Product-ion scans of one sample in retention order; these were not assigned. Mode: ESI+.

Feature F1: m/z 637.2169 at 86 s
637.2194|100 577.3749|46 559.3782|8 517.3520|7 59.0624|7
559.3545|5 517.3754|3 620.4221|2 520.3248|2 619.4305|2
519.3244|1

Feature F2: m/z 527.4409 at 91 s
527.4408|100 59.0623|22 510.3172|2 509.4137|1 184.0725|1
509.2824|1 510.4015|1 518.3191|1 468.2760|1 484.2474|1
386.2786|1 104.1077|1

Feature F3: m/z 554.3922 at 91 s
496.3390|100 554.3931|16 184.0731|14 478.3280|7

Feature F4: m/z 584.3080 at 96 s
584.3107|100 497.3421|45 525.2423|16 549.4528|12 567.4593|11
496.3401|11 524.3242|5 184.0701|4 531.4551|3 104.1069|3
421.2329|3 407.3150|2 526.3443|2 479.3316|1

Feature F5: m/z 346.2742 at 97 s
346.2740|100 329.0040|19 302.0302|14 98.9845|12 284.0212|9
252.9976|7 258.0394|6 174.9921|5 214.0498|5 115.1217|4
311.2662|4 240.0297|3 242.0082|3 196.0390|3 176.9886|3
212.0421|3 194.0259|3 256.0207|3 329.0756|3 251.0010|3
285.9946|2 279.2338|2 329.2680|2 329.1982|2 311.2913|2
328.0070|2 157.0963|2 180.0066|2 141.0045|2 329.2308|2
297.2399|1 113.1112|1 211.1492|1 328.2826|1 59.0625|1
293.1737|1

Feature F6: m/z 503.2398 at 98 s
503.2441|100 444.2747|70 443.2765|15 467.3893|12 59.0622|10
314.2757|7 485.3881|6 400.2556|6 104.1069|6 119.0847|6
485.4113|5 486.2955|4 161.0187|3 416.2210|3 251.1081|3
486.3620|3 105.0717|3 486.3799|3 389.3361|2 407.3157|2
371.2953|2 249.1145|2 291.2306|2

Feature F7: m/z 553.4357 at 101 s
553.4434|100 496.3393|18 535.4014|6 59.0629|6 536.4095|4
518.3898|4 500.3774|3 299.1942|2 493.3316|2 536.2952|2
536.2632|2 493.2577|1 517.3837|1 517.4554|1 521.3445|1
184.0744|1 536.3282|1 238.1714|1 497.0940|1 223.1710|1
444.2500|1 536.3815|1 419.3492|1 517.4150|1

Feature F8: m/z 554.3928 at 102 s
496.3395|100 554.3929|17 184.0728|10 478.3278|7

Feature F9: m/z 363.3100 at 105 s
195.1231|100 89.0619|27 281.1851|25 322.1984|24 302.0361|23
296.2393|21 346.0105|20 149.0242|17 346.0248|17 251.0536|17
133.0831|13 59.0649|13 281.1698|12 345.2768|8 328.2857|8
177.1137|8 133.0616|7 131.0891|7 151.1072|6 109.1026|5
200.1458|4 285.1656|4 133.0944|3

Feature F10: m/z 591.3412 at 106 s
591.3469|100 573.4534|8 59.0622|5 533.3505|4 531.3353|2
537.4246|2 447.3470|2 556.4224|1 184.0734|1 339.2534|1
574.4160|1 531.1906|1 403.3684|1 279.2326|1 574.3871|1
555.4367|1 533.4163|1 519.4205|1 125.0976|1 574.3466|1
187.1423|1 511.4257|1

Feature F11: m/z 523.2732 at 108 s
184.0735|100 505.3506|65 185.0766|28 104.1077|21 340.2941|6
124.9994|6 105.1108|6 521.6931|5 446.2769|3

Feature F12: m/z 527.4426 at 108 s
59.0622|100 328.2080|50 468.2980|39 327.2082|36 510.3678|32
468.2742|30 510.4011|26 104.1047|24 339.2937|23 89.0630|18
504.3361|17 491.3083|14 177.1117|12 510.2187|11 249.0694|10
301.1367|8 133.0845|8 491.3740|7 456.3539|7 184.0749|5
483.2553|5 86.0989|4 134.0891|4 491.3349|3

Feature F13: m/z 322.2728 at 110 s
322.2770|100 281.1808|13 305.2365|9 304.2230|7 220.9818|7
305.2762|4 123.0207|3 215.1833|3 99.0470|3 97.9977|3
81.0816|2 305.1863|2 287.1458|2 287.2367|2 175.1094|2
161.1361|2 137.0587|2 118.9472|1 197.1037|1 305.2553|1
249.1396|1 239.1454|1 79.0567|1 135.0773|1

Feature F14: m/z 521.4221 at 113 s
521.4179|100 503.4130|70 401.2030|27 504.2607|25 465.1859|23
467.3961|22 485.3977|14 259.0141|9 213.0529|8 184.0739|7
448.1888|7 391.3574|6 461.2035|6 405.3740|5 313.1241|5
461.2256|5 510.3650|5 439.3893|4 369.3107|4 185.0739|3
249.1882|3 492.3419|3 327.2722|3 447.1965|3 510.3422|3
104.1073|3 419.3823|3 503.3076|2 457.4229|2 329.2540|2
443.3778|2 319.1861|2 314.1138|2

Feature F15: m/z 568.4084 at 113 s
510.3570|100 568.4107|16 184.0728|11 492.3470|7

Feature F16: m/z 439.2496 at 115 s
319.1937|100 439.2487|28 379.2206|17 320.1958|4 135.0810|3

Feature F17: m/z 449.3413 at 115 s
431.3569|100 413.3415|79 59.0625|57 403.3612|43 389.3519|17
261.2590|10 367.3392|9 431.2920|8 271.2441|8 395.3311|7
319.2681|7 227.1819|6 431.3197|6 414.2791|6 405.3275|6
389.3301|5 315.2670|5 175.1482|5 121.0900|4 393.0706|4
93.0701|4 301.2555|3 293.2545|3

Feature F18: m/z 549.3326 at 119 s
532.2795|100 119.0856|21 398.2072|9 120.0890|8 490.2433|7
489.2195|6 377.0917|6 263.1293|5 264.1320|5 133.0646|5
412.1854|5 397.2029|4

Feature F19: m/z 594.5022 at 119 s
559.4710|100 594.5004|60 541.4568|28 184.0737|24 576.4835|19
577.4841|15 523.4489|13 534.3085|10 558.4783|9 577.4583|9
512.1862|8 447.3858|7 540.4481|7 497.0734|7 465.4010|6
532.3251|6 576.4579|5 463.3820|5 277.2252|5 104.1054|5
449.3796|4 544.3602|3 512.2437|3 95.0824|3 449.3438|3
446.3598|3 417.3928|3

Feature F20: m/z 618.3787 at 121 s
618.3796|100 88.1133|23 531.2746|3

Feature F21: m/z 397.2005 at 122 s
397.2043|100 119.0851|59 263.1288|22 231.0765|4 135.0748|4
119.0353|3 133.0654|3 157.0998|3 264.2331|2 207.1133|2
199.1114|2 352.3059|2

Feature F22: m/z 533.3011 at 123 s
474.2657|100 119.0845|59 120.0885|29 473.2694|17 399.2065|11
133.0660|11 413.1910|9 104.1079|8 328.2915|7 412.1873|7
398.1984|6 134.0670|5 308.1213|5 121.0906|5 146.9791|5
237.1630|4 309.1257|4 265.1301|4 433.1595|3 236.1570|3
263.1275|3

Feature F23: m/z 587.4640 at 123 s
552.4628|100 531.1520|61 534.4608|54 318.2719|47 415.0513|30
525.2202|27 570.4885|21 301.1426|20 527.3256|20 527.1653|20
282.2444|20 99.0924|18 498.4360|16 317.2630|16 300.2567|15
281.2576|15 516.4684|13 483.2570|13 263.2429|10 527.2941|7
58.0626|7 281.0825|5

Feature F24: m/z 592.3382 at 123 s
592.3359|100 557.4598|14 575.4677|7 59.0631|4 279.2298|3
532.3375|3 495.0851|3 533.2745|2 531.2952|1 398.2053|1
532.2759|1 461.3549|1 60.0630|1 277.2086|1 449.3467|1
536.0974|1 102.1272|1 447.3396|1 261.2123|1 133.0655|1
574.4328|1 463.3748|1 277.2233|1 531.2604|1 590.4755|1
104.1078|1 433.1583|1 411.3202|1 575.3854|1 551.1180|1
533.3046|1 473.2614|1 119.0869|1 461.3666|1 291.2245|1

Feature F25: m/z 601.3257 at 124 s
601.3262|100 71.0616|15 583.3828|1 566.4519|1 219.1662|1
416.2500|1 584.4469|1 541.3572|1 531.2670|1 119.0866|1
533.2734|1 415.2497|1

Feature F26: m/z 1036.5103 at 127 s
531.2750|100 548.2992|53 1036.5095|51 397.2000|6 119.0848|3
411.1784|3

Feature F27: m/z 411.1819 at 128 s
411.1800|100 133.0645|59 310.1701|28 351.2283|13 304.6966|9
296.1830|7 351.2041|6 370.2069|4 277.1105|4 105.0701|4
133.0889|4 394.2925|3 311.1725|3 327.0838|3 243.0987|3
402.8044|3 89.0544|3 375.3167|3 135.0791|2 59.0610|2
393.2688|2 177.1153|2 393.3496|2

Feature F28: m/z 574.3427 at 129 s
279.1597|100 574.3481|50 149.0237|45 205.0857|35 557.3054|6
533.1725|5 296.1819|5 487.2378|5 514.3246|4

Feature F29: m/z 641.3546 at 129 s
641.3585|100 111.0924|43 153.1357|6 581.3724|4 531.2775|4
581.3198|3 581.4026|3 623.4782|2 623.2954|2 605.2346|2
624.5035|2 606.4297|1 363.3016|1 581.2065|1 581.2836|1
606.4659|1

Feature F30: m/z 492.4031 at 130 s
475.3773|100 251.2007|40 457.3739|33 439.3578|14 433.2716|10
475.2921|9 223.1719|7 239.1568|6 436.1807|5 243.1343|4
212.1313|4 163.1472|4 197.1318|4 474.3513|4 369.2801|4
195.1401|4 363.1748|4 363.2535|4 473.8504|4 86.0973|3
211.1244|3 102.1277|3 347.2624|3

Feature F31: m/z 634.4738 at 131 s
574.4201|100 574.3472|13 573.4167|11 531.2823|11 355.2825|6
592.4326|5 378.2050|5 356.2865|4

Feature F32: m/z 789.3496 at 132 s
511.1971|100 789.3607|43 301.1458|23 399.3084|21 455.1367|14
729.4541|10 729.3684|9 533.3530|7 669.3824|6 477.1375|5
546.3625|4 477.1163|4 511.3392|4 729.4108|4

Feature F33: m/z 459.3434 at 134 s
459.3425|100 279.2179|14 399.2986|9 339.2444|3 339.2639|3
297.2322|2 339.2294|2 357.2866|1 399.3393|1 417.3214|1
298.1983|1 399.3570|1 399.1798|1 301.2087|1 321.2204|1
442.3462|1 377.2657|1 442.3332|1 59.0650|1 83.0014|1
358.2276|1 357.2440|1 357.2685|1

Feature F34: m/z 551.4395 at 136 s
551.4401|100 295.1946|37 534.2828|29 119.0843|7 120.0887|4
184.0753|4 59.0629|4 313.1993|4 238.1694|3 533.3720|3
491.3549|2 533.4411|2 236.1566|2 515.4619|1 279.1142|1
414.2208|1 133.0620|1 391.3828|1 237.1620|1

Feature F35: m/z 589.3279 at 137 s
589.3293|100 59.0628|11 311.2559|2 587.5786|1 572.4583|1
531.2719|1 571.4311|1 572.4954|1

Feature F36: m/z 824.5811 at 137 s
824.5734|100 546.3527|55 487.2850|19 465.2423|14 568.3520|4
546.4067|3 465.2084|2 721.4343|2 568.3328|2 562.3513|2

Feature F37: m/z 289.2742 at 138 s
254.2332|100 107.0717|91 254.2194|69 253.2227|62 110.1056|25
89.0587|22 59.0624|18 69.0718|13 123.0824|9

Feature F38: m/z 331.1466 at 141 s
331.1483|100 235.1485|85 220.1243|76 205.0988|15 251.1458|12
236.1191|12 223.1429|7 314.1471|7 206.0837|6 225.0618|6
237.1597|6 98.9871|5 149.0233|4 150.0291|4 219.1154|4
91.0539|4 147.0819|3 236.1547|3 253.0039|3 314.2857|3
313.1442|3 221.0926|3

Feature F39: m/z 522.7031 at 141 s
184.0725|100 504.4165|74 504.3406|61 132.1401|25 104.1069|22
487.4225|18 468.3691|17 505.4123|15 468.4088|14 86.0953|14
403.2101|13 505.4380|12 235.1494|10 59.0658|10 125.0032|10
504.3701|9 469.4022|6 463.2393|6 407.2674|5 132.0904|5
392.3704|4 88.1117|4

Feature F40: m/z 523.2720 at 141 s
523.2724|100 505.4290|29 403.2161|12 59.0630|11 487.4206|7
506.3533|5 469.4113|5 506.3823|5 505.3532|3 331.1546|3
463.2350|3 407.3770|3 487.3926|2 463.1590|2 135.1167|2
184.0744|2 235.1491|2 327.2127|2 479.2399|1 132.1407|1
393.3095|1 313.1300|1 223.1486|1 281.2497|1 488.3549|1
121.0984|1 469.3823|1 463.2591|1 133.1043|1 385.3128|1
341.2961|1

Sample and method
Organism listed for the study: Homo sapiens
Study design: Plasma from patients in an intensive weight management clinic was profiled by untargeted metabolomics. Patients differed in glycemic status (normoglycemic, pre-diabetic, diabetic) and in the presence of neuropathy. The design supports comparing these groups.
Clinical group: Pre-diabetic
Method: reversed-phase LC-MS QTOF positive mode
Neuropathy: Neuropathy
Data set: Metabolomics Workbench ST000744 - GNPS - Metabolomics of intensive weight management clinic (IWMC) weight loss
